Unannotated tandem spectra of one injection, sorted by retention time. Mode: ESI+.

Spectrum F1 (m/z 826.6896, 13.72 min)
{"mz": [826.689, 570.452, 588.464, 258.185, 571.453, 551.510, 589.477, 313.271, 162.129, 235.097],
 "relInt": [100, 39, 34, 31, 24, 22, 21, 20, 18, 14]}

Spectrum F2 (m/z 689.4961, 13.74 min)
{"mz": [689.494, 577.372, 465.244, 579.385, 467.256, 353.126, 580.390, 578.378, 687.566, 686.478],
 "relInt": [100, 33, 25, 16, 11, 10, 9, 7, 7, 6]}

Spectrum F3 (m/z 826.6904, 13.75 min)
{"mz": [826.691, 588.459, 570.448, 571.453, 162.124, 258.185, 283.267, 550.255, 651.487, 259.191],
 "relInt": [100, 32, 29, 24, 14, 13, 13, 12, 11, 11]}

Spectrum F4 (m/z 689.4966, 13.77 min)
{"mz": [689.494, 577.371, 465.243, 578.376, 467.261, 579.384, 687.552, 686.460, 466.249, 581.380],
 "relInt": [100, 37, 24, 19, 10, 9, 7, 7, 6, 5]}

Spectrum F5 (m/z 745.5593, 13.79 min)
{"mz": [745.557, 633.427, 635.445, 743.578, 521.314, 709.379, 742.567, 523.324, 489.342, 409.186],
 "relInt": [100, 28, 27, 23, 17, 15, 14, 14, 13, 13]}

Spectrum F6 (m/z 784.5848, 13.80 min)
{"mz": [279.086, 297.096, 251.092, 233.080, 729.528, 617.403, 261.077, 595.420, 677.419, 730.531],
 "relInt": [100, 52, 49, 49, 28, 27, 27, 18, 18, 14]}

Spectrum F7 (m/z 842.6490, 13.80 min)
{"mz": [279.087, 565.244, 503.242, 566.247, 297.095, 504.248, 785.589, 840.621, 673.461, 505.225],
 "relInt": [100, 74, 69, 41, 35, 34, 34, 33, 30, 23]}

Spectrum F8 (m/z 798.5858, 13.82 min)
{"mz": [798.584, 686.459, 687.462, 515.243, 529.371, 795.507, 575.456, 185.133, 301.723, 462.223],
 "relInt": [100, 23, 12, 9, 7, 6, 5, 5, 5, 5]}

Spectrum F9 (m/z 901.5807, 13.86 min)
{"mz": [901.584, 623.283, 591.256, 531.241, 592.264, 624.293, 563.263, 869.552, 559.229, 622.287],
 "relInt": [100, 67, 51, 36, 25, 23, 19, 17, 15, 15]}

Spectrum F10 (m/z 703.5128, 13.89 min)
{"mz": [703.514, 591.388, 592.391, 479.262, 593.395, 480.267, 461.249, 367.137, 647.448],
 "relInt": [100, 26, 7, 6, 3, 3, 2, 1, 1]}

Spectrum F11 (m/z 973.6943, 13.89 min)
{"mz": [973.694, 351.113, 971.679, 913.686, 305.097, 861.559, 914.690, 591.267, 407.173, 970.651],
 "relInt": [100, 22, 21, 13, 12, 12, 11, 10, 10, 9]}

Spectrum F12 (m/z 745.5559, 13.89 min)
{"mz": [745.560, 743.583, 633.436, 634.436, 709.381, 742.875, 293.190, 327.186, 521.320, 360.237],
 "relInt": [100, 17, 16, 13, 13, 8, 7, 7, 7, 6]}

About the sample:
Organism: Cyanobacteria
Acquired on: maXis
Study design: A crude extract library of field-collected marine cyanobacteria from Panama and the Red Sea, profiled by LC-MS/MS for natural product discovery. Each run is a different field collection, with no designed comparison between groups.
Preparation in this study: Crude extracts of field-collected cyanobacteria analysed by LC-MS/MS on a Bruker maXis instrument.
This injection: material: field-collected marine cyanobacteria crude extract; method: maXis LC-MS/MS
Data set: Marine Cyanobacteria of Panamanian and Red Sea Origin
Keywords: cyanobacteria
MassIVE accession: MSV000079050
